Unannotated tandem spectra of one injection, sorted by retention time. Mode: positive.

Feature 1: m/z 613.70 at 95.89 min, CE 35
m/e	Abundance
596.41	0.20
595.42	0.53
594.18	0.04
578.41	0.11
576.99	0.16
572.27	0.05
567.65	0.16
564.22	0.09
545.69	0.04
531.37	0.04
527.51	0.04
526.36	0.07
511.51	0.06
510.48	0.10
479.89	0.07
467.54	0.06
443.38	0.06
430.42	0.06
403.22	0.04
396.92	0.04
393.74	0.05
385.54	0.04
360.12	0.04
359.15	0.05
349.50	0.07
333.41	0.04
311.38	0.05
309.82	0.07
308.52	0.18
307.51	1.00
306.87	0.50
305.31	0.13
255.06	0.05
247.36	0.04
223.13	0.04
221.05	0.04

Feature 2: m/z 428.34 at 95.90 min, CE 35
m/e	Abundance
419.93	0.08
411.25	0.06
410.25	1.00
404.60	0.03
401.01	0.04
397.06	0.04
392.30	0.06
391.35	0.03
387.37	0.14
386.67	0.03
384.23	0.06
382.98	0.07
382.05	0.08
379.02	0.14
369.10	0.03
358.78	0.04
358.16	0.06
350.17	0.04
336.35	0.05
333.34	0.04
326.28	0.12
313.46	0.04
312.18	0.05
306.23	0.04
279.13	0.03
273.09	0.03
255.15	0.09
245.24	0.07
228.00	0.05
223.85	0.03
195.31	0.13
187.01	0.03
185.47	0.05
184.81	0.03
168.97	0.04
160.10	0.03

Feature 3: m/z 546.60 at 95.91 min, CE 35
m/e	Abundance
546.45	0.07
540.80	0.03
529.19	0.77
528.23	0.22
515.38	0.04
510.97	0.07
505.04	0.05
502.42	0.05
500.52	0.04
497.18	0.07
488.95	0.06
469.00	0.02
459.42	0.02
456.31	0.02
445.54	0.03
392.46	0.03
385.31	0.02
373.80	0.03
370.82	0.02
349.18	0.03
343.26	0.03
342.08	0.03
336.96	0.04
323.22	0.07
317.27	0.02
309.07	0.02
307.24	0.02
297.38	0.16
296.34	1.00
294.33	0.06
279.25	0.04
277.05	0.02
265.15	0.04
263.03	0.03
240.82	0.02
233.28	0.02

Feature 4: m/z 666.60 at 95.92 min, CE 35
m/e	Abundance
651.25	0.21
650.58	1.00
640.33	0.08
633.38	0.19
632.61	0.07
625.63	0.06
624.07	0.06
621.67	0.06
619.32	0.18
615.33	0.06
608.76	0.21
607.88	0.08
601.19	0.17
597.63	0.06
592.37	0.05
587.39	0.14
579.60	0.12
540.85	0.06
526.05	0.06
458.97	0.05
437.29	0.06
418.48	0.19
405.70	0.06
395.25	0.10
384.61	0.05
358.23	0.05
345.97	0.08
327.41	0.05
325.17	0.05
313.09	0.08
312.41	0.09
311.43	0.10
307.27	0.06
297.37	0.05
283.50	0.08
271.14	0.09

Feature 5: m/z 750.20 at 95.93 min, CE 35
m/e	Abundance
750.59	0.26
732.26	1.00
731.30	0.90
717.52	0.17
715.08	0.21
713.90	0.20
708.22	0.18
704.16	0.30
701.54	0.36
696.54	0.28
690.04	0.31
689.20	0.40
673.75	0.20
613.98	0.14
609.48	0.14
592.28	0.21
585.72	0.28
575.45	0.16
553.40	0.18
545.50	0.34
531.48	0.14
523.32	0.18
515.31	0.21
500.87	0.35
491.77	0.21
478.92	0.33
471.29	0.29
459.26	0.23
442.25	0.31
439.30	0.15
437.30	0.42
433.17	0.15
367.12	0.17
353.22	0.38
280.96	0.19
265.02	0.15

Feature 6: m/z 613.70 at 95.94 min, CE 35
m/e	Abundance
613.47	0.11
596.41	0.12
595.42	0.69
593.28	0.07
579.22	0.10
577.55	0.12
572.05	0.11
571.22	0.06
568.59	0.05
567.11	0.07
564.53	0.09
556.95	0.05
546.10	0.05
544.42	0.04
527.27	0.08
507.43	0.04
459.22	0.04
455.11	0.10
436.07	0.06
420.26	0.05
393.30	0.10
351.29	0.08
335.51	0.08
308.35	0.06
307.33	1.00
306.52	0.31
305.63	0.30
299.03	0.04
295.46	0.04
293.37	0.05
249.87	0.05
248.97	0.04
243.14	0.04
233.07	0.06
195.12	0.04
171.14	0.05

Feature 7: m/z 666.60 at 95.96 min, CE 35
m/e	Abundance
649.39	0.28
648.48	1.00
635.27	0.19
630.30	0.19
617.33	0.35
610.49	0.07
608.53	0.09
599.39	0.25
588.36	0.10
566.19	0.09
565.38	0.14
551.31	0.10
548.86	0.08
543.35	0.22
539.26	0.08
534.47	0.42
507.54	0.13
506.19	0.11
486.30	0.10
464.91	0.13
457.20	0.12
433.13	0.08
421.05	0.08
401.18	0.16
381.68	0.09
371.53	0.12
356.90	0.07
348.26	0.15
311.43	0.40
309.41	0.08
306.02	0.15
291.23	0.14
284.46	0.12
282.36	0.09
268.74	0.11
197.92	0.11

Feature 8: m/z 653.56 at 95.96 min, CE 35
m/e	Abundance
637.53	0.09
636.55	1.00
623.30	0.04
610.34	0.07
608.22	0.04
605.37	0.10
601.63	0.03
600.48	0.04
599.84	0.06
587.42	0.13
572.63	0.04
570.09	0.04
558.95	0.04
551.47	0.04
429.80	0.03
415.41	0.04
407.95	0.07
404.18	0.04
402.31	0.12
401.06	0.07
389.29	0.07
388.58	0.06
384.32	0.25
383.35	0.22
360.37	0.06
356.33	0.04
314.18	0.03
289.12	0.03
283.23	0.04
266.24	0.05
251.14	0.04
243.12	0.03
219.00	0.04
215.18	0.04
193.34	0.04
189.19	0.08

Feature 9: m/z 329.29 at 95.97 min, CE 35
m/e	Abundance
329.03	0.02
315.21	0.03
311.19	1.00
309.42	0.02
297.18	0.05
293.26	0.07
287.83	0.02
283.41	0.11
269.10	0.02
254.92	0.03
252.95	0.05
251.21	0.04
249.25	0.03
241.12	0.02
229.03	0.05
215.03	0.08
207.20	0.02
200.12	0.02
156.86	0.02
147.05	0.02
142.99	0.03
130.95	0.02
96.94	0.02

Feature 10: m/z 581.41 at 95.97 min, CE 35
m/e	Abundance
566.65	0.16
564.33	0.57
563.36	1.00
562.50	0.30
549.23	0.39
547.48	0.22
545.70	0.22
539.95	0.37
535.41	0.09
532.45	0.11
527.48	0.09
523.80	0.19
521.02	0.10
517.78	0.27
495.12	0.14
479.22	0.28
469.39	0.09
464.16	0.14
451.32	0.11
430.85	0.09
410.63	0.11
395.30	0.17
371.30	0.10
363.13	0.10
359.11	0.10
355.26	0.11
337.10	0.10
327.17	0.14
325.59	0.14
319.26	0.11
312.97	0.16
309.11	0.14
308.42	0.11
286.97	0.09
238.91	0.14
235.21	0.10

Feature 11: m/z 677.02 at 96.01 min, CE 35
m/e	Abundance
660.94	0.10
659.76	0.35
658.78	1.00
657.69	0.33
644.69	0.21
640.42	0.13
635.46	0.12
632.98	0.50
631.25	0.30
630.28	0.14
626.92	0.11
621.50	0.11
618.77	0.15
611.22	0.23
604.75	0.25
602.94	0.22
587.76	0.10
573.28	0.12
521.24	0.12
519.74	0.16
496.91	0.13
481.52	0.10
473.21	0.11
448.45	0.11
432.39	0.13
421.12	0.15
383.48	0.14
372.10	0.17
369.41	0.14
368.14	0.12
357.21	0.11
339.18	0.14
321.28	0.13
289.13	0.16
283.25	0.11
242.03	0.12

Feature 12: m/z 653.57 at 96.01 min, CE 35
m/e	Abundance
636.46	1.00
623.09	0.07
608.39	0.05
600.52	0.04
599.60	0.05
587.37	0.09
577.03	0.04
569.60	0.03
568.85	0.08
547.47	0.04
541.22	0.07
490.44	0.04
444.53	0.03
426.32	0.04
408.17	0.06
404.42	0.05
403.49	0.09
402.49	0.08
401.42	0.06
389.23	0.05
384.22	0.09
383.26	0.25
373.33	0.10
370.28	0.05
369.45	0.04
355.31	0.08
351.22	0.04
333.19	0.03
327.42	0.04
324.15	0.03
317.01	0.06
313.21	0.04
304.14	0.03
228.62	0.03
219.07	0.06
215.16	0.04

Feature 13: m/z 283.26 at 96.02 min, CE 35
m/e	Abundance
266.96	0.09
266.13	0.34
265.09	1.00
248.28	0.38
247.12	0.57
241.96	0.04
241.04	0.07
239.01	0.04
227.04	0.04
225.03	0.04
221.21	0.04
210.97	0.06
199.15	0.05
195.06	0.04
191.05	0.06
189.16	0.05
185.09	0.07
177.14	0.07
170.98	0.06
168.47	0.05
164.92	0.04
163.13	0.09
148.92	0.12
136.99	0.05
134.99	0.19
133.01	0.09
125.10	0.05
123.02	0.10
120.92	0.16
110.97	0.07
109.08	0.07
107.07	0.05
96.89	0.07
94.95	0.10
92.99	0.04
80.89	0.06

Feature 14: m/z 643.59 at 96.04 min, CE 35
m/e	Abundance
643.62	0.04
626.17	0.04
625.42	0.18
607.28	0.02
599.78	0.03
597.48	0.04
594.18	0.03
579.22	0.02
479.59	0.02
455.30	0.02
449.10	0.02
418.30	0.03
371.99	0.02
367.20	0.04
337.23	0.04
336.39	0.62
335.33	1.00
312.28	0.03
310.45	0.02
309.42	0.04
308.32	0.07
253.87	0.03
221.17	0.02
207.04	0.04

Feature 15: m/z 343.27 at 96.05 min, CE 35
m/e	Abundance
325.23	1.00
307.17	0.02
273.05	0.02
249.20	0.03
123.00	0.03
108.91	0.03

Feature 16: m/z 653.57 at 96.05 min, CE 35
m/e	Abundance
639.29	0.03
636.60	1.00
635.89	0.15
619.39	0.05
609.49	0.03
605.34	0.15
600.37	0.06
599.69	0.05
594.75	0.05
505.03	0.04
474.36	0.04
463.37	0.03
444.31	0.06
443.18	0.03
439.20	0.03
407.00	0.04
404.39	0.09
401.20	0.05
397.22	0.03
389.33	0.04
388.44	0.04
384.30	0.18
383.20	0.11
372.42	0.07
369.47	0.04
352.23	0.04
328.76	0.03
323.96	0.06
321.33	0.04
296.90	0.03
266.39	0.03
265.37	0.04
232.94	0.06
222.94	0.03
205.01	0.04
197.08	0.03

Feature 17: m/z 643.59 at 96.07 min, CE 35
m/e	Abundance
643.41	0.03
626.08	0.04
625.24	0.13
620.22	0.03
605.57	0.02
601.73	0.02
598.35	0.02
596.23	0.03
583.50	0.06
580.10	0.02
538.54	0.03
515.29	0.02
485.44	0.02
477.78	0.03
389.35	0.03
371.92	0.02
371.01	0.02
355.32	0.02
344.48	0.03
338.03	0.02
337.34	0.08
336.32	0.50
335.34	1.00
334.18	0.03
309.02	0.03
308.21	0.10
206.97	0.02

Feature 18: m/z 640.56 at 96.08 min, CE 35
m/e	Abundance
623.29	0.24
622.36	1.00
612.44	0.16
610.72	0.06
609.13	0.06
604.33	0.18
591.03	0.22
588.97	0.08
577.15	0.10
573.28	0.05
569.80	0.06
560.73	0.05
559.27	0.04
553.83	0.05
539.59	0.04
487.89	0.07
463.62	0.05
409.25	0.05
407.88	0.08
406.87	0.18
390.34	0.68
389.19	0.58
388.24	0.23
387.27	0.13
372.40	0.12
371.13	0.20
370.41	0.09
369.49	0.12
366.33	0.04
349.26	0.04
336.51	0.06
335.51	0.39
334.88	0.06
333.27	0.55
262.24	0.08
204.90	0.04

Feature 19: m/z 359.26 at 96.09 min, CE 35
m/e	Abundance
344.11	0.02
341.30	1.00
328.14	0.02
323.15	0.05
315.34	0.03
265.12	0.11
251.21	0.31
247.25	0.07
233.12	0.03
132.91	0.02

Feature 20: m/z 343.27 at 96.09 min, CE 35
m/e	Abundance
325.22	1.00
307.20	0.04
301.44	0.04
297.15	0.03
123.09	0.02
108.88	0.03

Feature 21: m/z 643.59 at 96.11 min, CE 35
m/e	Abundance
643.57	0.02
626.44	0.06
625.32	0.21
607.16	0.05
602.32	0.03
594.26	0.04
371.97	0.03
337.37	0.06
336.38	0.27
335.38	1.00
310.21	0.03
308.32	0.07

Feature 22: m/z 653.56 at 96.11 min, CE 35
m/e	Abundance
635.56	1.00
617.65	0.02
616.83	0.03
611.61	0.04
599.41	0.08
578.86	0.03
567.31	0.02
443.40	0.04
403.25	0.05
401.13	0.12
389.19	0.03
387.45	0.02
386.84	0.02
383.41	0.21
373.24	0.04
371.19	0.03
369.23	0.03
355.27	0.07
333.28	0.03
331.15	0.02
327.31	0.02
265.24	0.03
215.12	0.03
200.87	0.04

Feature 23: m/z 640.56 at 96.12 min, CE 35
m/e	Abundance
640.26	0.16
631.48	0.05
623.31	0.21
622.54	1.00
621.53	0.18
612.47	0.25
605.16	0.05
604.02	0.06
595.53	0.06
593.80	0.07
591.52	0.13
582.54	0.07
563.93	0.08
505.14	0.05
466.44	0.07
433.15	0.09
408.19	0.09
407.58	0.20
406.48	0.12
391.15	0.06
390.17	0.49
389.18	0.37
388.02	0.07
387.19	0.23
372.30	0.13
371.41	0.10
370.28	0.05
369.21	0.06
338.69	0.06
335.39	0.45
333.48	0.70
327.13	0.08
278.95	0.08
255.20	0.06
249.11	0.18
187.07	0.05

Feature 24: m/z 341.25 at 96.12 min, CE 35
m/e	Abundance
323.24	1.00
305.29	0.04
299.19	0.03
294.92	0.03
284.91	0.02
247.27	0.06
245.27	0.03
243.23	0.02
189.08	0.02
187.07	0.03
172.93	0.04
169.00	0.04
158.97	0.03
143.01	0.04
134.93	0.04
120.90	0.03
107.03	0.03

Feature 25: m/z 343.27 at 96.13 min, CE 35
m/e	Abundance
325.20	1.00
307.17	0.05
297.17	0.04
273.26	0.02
247.10	0.03

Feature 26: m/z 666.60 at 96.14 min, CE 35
m/e	Abundance
650.56	0.11
649.67	1.00
648.33	0.06
636.46	0.06
625.03	0.10
623.42	0.11
621.64	0.31
618.40	0.16
603.54	0.05
593.41	0.08
590.15	0.07
573.84	0.08
569.26	0.07
563.28	0.07
551.15	0.25
540.13	0.09
529.37	0.12
510.58	0.06
491.37	0.07
464.50	0.10
457.00	0.09
453.07	0.17
441.04	0.05
417.31	0.20
415.36	0.05
411.03	0.08
395.11	0.07
393.36	0.11
349.21	0.06
341.06	0.05
339.68	0.14
338.35	0.11
336.98	0.07
330.12	0.07
312.31	0.24
223.19	0.06

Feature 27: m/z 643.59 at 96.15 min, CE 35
m/e	Abundance
643.64	0.35
627.38	0.58
626.51	1.00
613.12	0.31
609.18	0.22
608.46	0.14
599.53	0.12
598.08	0.20
591.51	0.13
579.23	0.16
569.94	0.19
566.76	0.11
522.95	0.11
470.06	0.09
469.41	0.12
459.35	0.22
446.83	0.10
437.82	0.14
430.92	0.12
411.17	0.11
373.23	0.21
371.28	0.10
355.15	0.10
353.32	0.32
345.60	0.14
338.37	0.11
337.51	0.87
336.43	1.00
335.39	0.76
327.40	0.09
322.06	0.23
319.26	0.13
297.02	0.10
265.30	0.16
207.29	0.14
182.13	0.11

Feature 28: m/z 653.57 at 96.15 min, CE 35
m/e	Abundance
635.41	1.00
618.53	0.03
617.34	0.03
599.56	0.07
453.55	0.02
451.32	0.03
443.44	0.03
439.28	0.04
425.18	0.04
405.18	0.02
403.36	0.08
401.25	0.12
389.40	0.06
387.30	0.07
385.36	0.02
383.35	0.24
373.33	0.04
371.17	0.04
369.24	0.04
355.35	0.05
351.03	0.02
323.51	0.03
297.14	0.02
283.26	0.03
282.31	0.02
265.29	0.06
219.03	0.03
215.05	0.02
201.05	0.06

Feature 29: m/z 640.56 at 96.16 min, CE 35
m/e	Abundance
623.24	0.22
622.41	1.00
621.63	0.18
612.50	0.28
609.46	0.04
598.90	0.06
595.49	0.04
594.09	0.07
591.09	0.05
589.43	0.07
573.43	0.05
555.28	0.04
553.38	0.04
551.41	0.07
494.26	0.05
473.17	0.04
452.46	0.08
417.43	0.05
416.41	0.09
408.07	0.17
406.93	0.44
390.25	0.30
389.27	0.46
388.22	0.05
387.21	0.09
372.22	0.17
370.42	0.11
369.35	0.13
335.43	0.19
333.35	0.59
309.47	0.06
308.42	0.06
283.21	0.06
265.24	0.06
196.19	0.04
190.75	0.07

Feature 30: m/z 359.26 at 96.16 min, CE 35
m/e	Abundance
341.27	1.00
323.35	0.03
315.05	0.03
275.21	0.03
265.30	0.11
251.24	0.27
247.11	0.07
232.93	0.02
135.10	0.02
120.98	0.03

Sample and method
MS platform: LTQ-FT (Thermo Fisher Scientific)
This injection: blank or medium control
Data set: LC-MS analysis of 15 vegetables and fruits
